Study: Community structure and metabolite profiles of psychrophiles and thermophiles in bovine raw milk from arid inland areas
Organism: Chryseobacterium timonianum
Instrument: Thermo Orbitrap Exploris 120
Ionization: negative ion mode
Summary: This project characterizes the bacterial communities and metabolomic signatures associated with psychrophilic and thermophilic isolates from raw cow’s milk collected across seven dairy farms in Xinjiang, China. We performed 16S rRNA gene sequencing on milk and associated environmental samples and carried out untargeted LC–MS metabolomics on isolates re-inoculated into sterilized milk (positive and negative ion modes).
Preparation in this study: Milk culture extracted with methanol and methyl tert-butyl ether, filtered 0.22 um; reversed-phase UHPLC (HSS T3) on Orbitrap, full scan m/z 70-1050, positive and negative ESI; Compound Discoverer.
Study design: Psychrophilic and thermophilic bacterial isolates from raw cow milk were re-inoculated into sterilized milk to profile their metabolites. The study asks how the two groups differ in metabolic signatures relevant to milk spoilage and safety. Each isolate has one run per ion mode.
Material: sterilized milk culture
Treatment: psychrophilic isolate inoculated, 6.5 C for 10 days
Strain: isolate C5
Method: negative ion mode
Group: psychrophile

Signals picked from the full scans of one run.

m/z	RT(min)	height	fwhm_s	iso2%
422.254	6.08	3.5e4	4	-
442.196	6.08	3.4e4	5	-
516.126	6.08	2.6e4	2	-
512.075	6.08	1.9e5	6	66
591.465	6.08	1.8e5	32	-
481.158	6.08	1.6e5	2	-
843.338	6.08	9.7e4	2	-
844.341	6.08	8.7e4	1	-
487.345	6.08	3.5e4	3	-
701.535	6.08	3.1e4	2	-
848.599	6.08	2.8e4	4	-
441.102	6.09	1.9e5	36	-
469.188	6.09	1.3e5	4	-
469.109	6.09	1.3e5	2	-
154.007	6.09	8.2e4	3	-
329.110	6.09	4.2e4	4	-
272.884	6.09	3.9e4	4	-
483.280	6.09	3.6e4	4	-
500.280	6.09	3.5e4	4	-
700.416	6.09	3.0e4	5	-
353.216	6.09	1.3e5	3	-
344.979	6.09	1.3e5	2	-
421.251	6.09	1.2e5	4	-
342.982	6.09	9.9e4	2	-
846.681	6.09	8.6e4	14	-
750.294	6.09	7.0e4	2	-
515.218	6.09	5.2e4	15	-
609.308	6.09	4.9e4	14	-
824.582	6.09	4.7e4	11	-
565.398	6.09	4.1e4	4	-
648.471	6.09	3.7e4	5	-
449.220	6.09	3.6e4	2	-
635.153	6.09	3.5e4	15	-
122.000	6.09	2.9e4	3	-
545.335	6.10	1.5e5	3	-
562.328	6.10	1.2e5	3	-
545.293	6.10	1.1e5	2	-
761.439	6.10	6.0e4	3	-
537.304	6.10	5.8e4	2	-
590.124	6.10	4.6e4	8	-
519.133	6.10	4.5e4	5	-
350.041	6.10	4.2e4	2	-
346.976	6.10	4.2e4	2	-
616.144	6.10	3.5e4	7	-
489.214	6.10	2.8e4	3	-
535.307	6.10	1.6e5	3	-
617.267	6.10	4.3e4	2	-
458.228	6.11	6.2e4	5	-
867.073	6.11	5.8e4	3	-
821.569	6.11	3.6e4	5	-
912.164	6.11	3.6e4	2	-
136.899	6.11	2.7e4	3	-
417.219	6.11	1.9e5	4	-
895.173	6.11	1.4e5	2	-
325.019	6.11	4.0e4	3	-
876.508	6.11	3.9e4	10	-
744.554	6.11	3.6e4	2	-
731.582	6.11	3.1e4	2	-
471.349	6.12	1.2e5	3	-
723.351	6.12	9.7e4	2	-
457.188	6.12	9.4e4	5	-
355.195	6.12	7.8e4	3	-
679.154	6.12	5.6e4	3	-
629.306	6.12	4.1e4	6	-
784.138	6.12	7.1e4	3	-
411.146	6.12	3.8e4	2	-
510.102	6.12	3.6e4	6	-
495.156	6.13	1.5e5	2	-
757.119	6.13	3.9e4	3	-
726.628	6.13	3.6e4	3	-
821.633	6.13	3.0e4	3	-
467.126	6.13	8.7e4	34	-
698.160	6.13	7.5e4	3	-
418.222	6.13	6.6e4	3	-
667.154	6.13	5.7e4	5	-
442.105	6.13	5.6e4	11	-
517.262	6.13	5.0e4	8	-
675.495	6.13	4.5e4	7	-
675.112	6.13	3.3e4	3	-
614.305	6.13	3.2e4	6	-
653.070	6.14	1.9e5	5	-
779.566	6.14	4.9e4	5	-
572.114	6.14	4.5e4	1	-
669.087	6.14	4.5e4	6	-
634.315	6.14	3.9e4	2	-
414.233	6.14	3.5e4	3	-
500.074	6.14	2.3e5	44	-
346.260	6.14	1.5e5	3	-
453.193	6.14	1.4e5	4	-
319.228	6.14	5.2e4	2	-
753.099	6.14	4.9e4	7	-
475.201	6.14	4.7e4	13	-
671.084	6.14	4.0e4	3	-
136.889	6.14	3.1e4	3	-
487.344	6.14	1.7e5	3	-
671.141	6.14	5.1e4	4	-
700.611	6.14	4.0e4	4	-
397.370	6.14	3.3e4	1	-
525.184	6.15	1.0e5	2	-
527.319	6.15	6.4e4	19	-
887.365	6.15	5.6e4	2	-
232.925	6.15	3.7e4	3	-
199.851	6.15	3.5e4	2	-
623.258	6.15	2.9e4	2	-
605.297	6.16	1.3e5	17	-
827.399	6.16	1.2e5	2	35
132.924	6.16	6.1e4	33	-
278.221	6.16	4.7e4	6	-
473.243	6.16	4.7e4	3	-
516.126	6.16	4.3e4	4	-
550.112	6.16	9.2e4	3	-
407.187	6.16	7.7e4	4	-
872.451	6.16	7.1e4	1	-
931.086	6.16	5.1e4	3	-
453.229	6.16	4.5e4	4	-
555.138	6.16	4.5e4	3	-
665.104	6.16	4.3e4	23	-
161.936	6.16	4.3e4	6	-
298.047	6.17	2.4e5	2	-
476.877	6.17	1.0e5	2	-
959.185	6.17	8.4e4	3	-
317.073	6.17	7.5e4	3	-
426.878	6.17	6.2e4	2	-
318.906	6.17	6.2e4	1	-
648.471	6.17	4.9e4	7	-
137.025	6.17	4.4e4	9	-
369.175	6.17	4.1e4	4	-
605.048	6.17	4.0e4	3	-
756.594	6.17	4.0e4	9	-
497.099	6.17	3.6e4	26	-
483.280	6.17	3.5e4	3	-
520.068	6.17	1.7e5	50	-
571.111	6.17	1.6e5	5	-
299.044	6.17	1.5e5	2	-
349.056	6.17	1.5e5	2	-
436.214	6.17	1.5e5	4	-
474.880	6.17	1.4e5	2	-
430.872	6.17	1.0e5	3	-
315.058	6.17	8.0e4	3	-
472.883	6.17	7.0e4	3	-
478.875	6.17	6.0e4	1	-
581.436	6.17	5.4e4	19	-
493.339	6.17	4.8e4	7	-
351.052	6.17	4.7e4	2	-
856.663	6.17	4.0e4	17	-
419.152	6.17	3.9e4	1	-
609.308	6.17	3.8e4	2	-
518.204	6.17	3.3e4	3	-
359.085	6.18	2.4e5	2	-
428.874	6.18	9.4e4	3	-
370.203	6.18	8.9e4	2	-
848.150	6.18	7.8e4	4	-
509.171	6.18	6.1e4	15	-
748.585	6.18	5.7e4	6	-
522.067	6.18	5.1e4	12	-
632.172	6.18	4.6e4	9	-
244.986	6.18	4.6e4	19	-
635.154	6.18	3.8e4	4	-
181.072	6.18	3.6e4	3	-
592.468	6.18	9.1e4	20	-
875.673	6.18	4.6e4	9	-
675.495	6.19	4.7e4	2	-
752.376	6.19	4.4e4	5	-
607.295	6.19	9.4e4	12	-
614.145	6.19	8.1e4	12	-
762.173	6.19	7.3e4	4	-
431.153	6.19	6.5e4	2	-
735.154	6.19	5.6e4	2	-
540.077	6.19	4.9e4	4	-
533.316	6.19	3.8e4	2	-
869.649	6.19	3.6e4	2	-
749.588	6.19	3.4e4	2	-
745.078	6.20	1.7e5	4	-
138.890	6.20	4.0e4	10	-
646.120	6.20	3.8e4	3	-
845.681	6.20	1.4e5	37	-
569.211	6.20	7.2e4	2	-
930.611	6.20	5.4e4	18	-
485.329	6.20	3.4e4	2	-
311.224	6.21	8.3e4	9	-
393.268	6.21	7.9e4	10	-
912.163	6.21	7.5e4	4	-
606.299	6.21	6.8e4	16	-
731.167	6.21	6.6e4	6	-
833.394	6.21	3.5e4	1	-
790.600	6.21	3.4e4	2	-
704.139	6.21	2.8e4	4	-
833.666	6.21	8.0e4	26	-
491.245	6.21	5.6e4	5	-
639.202	6.21	4.8e4	2	-
651.088	6.21	4.4e4	1	-
187.098	6.21	4.0e4	6	-
183.005	6.21	3.9e4	3	-
646.191	6.21	3.8e4	2	-
437.198	6.22	1.8e5	3	-
285.112	6.22	1.0e5	2	-
323.154	6.22	5.5e4	3	-
807.179	6.22	5.2e4	1	-
563.067	6.22	3.6e4	3	-
702.511	6.22	3.4e4	3	-
